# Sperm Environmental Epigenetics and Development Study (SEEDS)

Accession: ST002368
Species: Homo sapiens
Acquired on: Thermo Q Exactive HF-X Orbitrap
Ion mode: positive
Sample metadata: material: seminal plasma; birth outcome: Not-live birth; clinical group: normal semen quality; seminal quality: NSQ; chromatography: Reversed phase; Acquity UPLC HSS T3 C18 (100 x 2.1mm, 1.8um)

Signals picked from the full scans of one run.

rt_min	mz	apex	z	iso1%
18.04	732.5547	4.2e6	-	-
18.04	336.1287	8.0e5	-	-
18.04	107.0493	6.3e5	-	-
18.09	167.9794	9.5e5	-	-
18.12	118.1250	7.8e5	-	-
18.17	162.1279	6.1e5	-	-
18.20	758.5702	8.3e6	1	38
18.25	167.9785	1.4e6	-	-
18.25	163.9515	5.9e5	-	-
18.27	151.0054	2.0e7	-	-
18.27	166.9811	2.0e6	-	-
18.27	129.0911	6.3e5	-	-
18.30	157.0837	2.2e7	-	-
18.38	784.5860	3.8e6	1	46
18.38	806.5680	2.5e6	1	59
18.41	731.6069	7.3e6	1	47
18.41	753.5887	4.3e6	1	39
18.46	734.5701	1.2e7	1	43
18.46	724.5283	1.2e7	1	42
18.46	792.5910	7.2e6	1	46
18.46	91.0543	1.9e6	-	-
18.46	184.0735	1.3e6	-	-
18.49	669.5587	6.4e6	1	57
18.49	855.7424	5.2e6	1	68
18.49	553.4596	2.4e6	-	-
18.49	203.0526	7.6e5	-	-
18.51	199.0086	1.1e6	-	-
18.51	107.0493	1.0e6	-	-
18.51	217.0683	6.8e5	-	-
18.51	233.0785	6.4e5	-	-
18.54	118.1254	6.9e5	-	-
18.59	760.5859	1.8e7	1	40
18.59	782.5681	1.1e7	-	-
18.59	409.2548	2.1e6	-	-
18.62	166.9809	2.2e6	-	-
18.65	585.4496	4.4e6	-	-
18.65	186.0298	6.3e5	-	-
18.70	85.0648	6.0e5	-	-
18.73	726.5440	1.8e6	-	-
18.73	144.9589	6.5e5	-	-
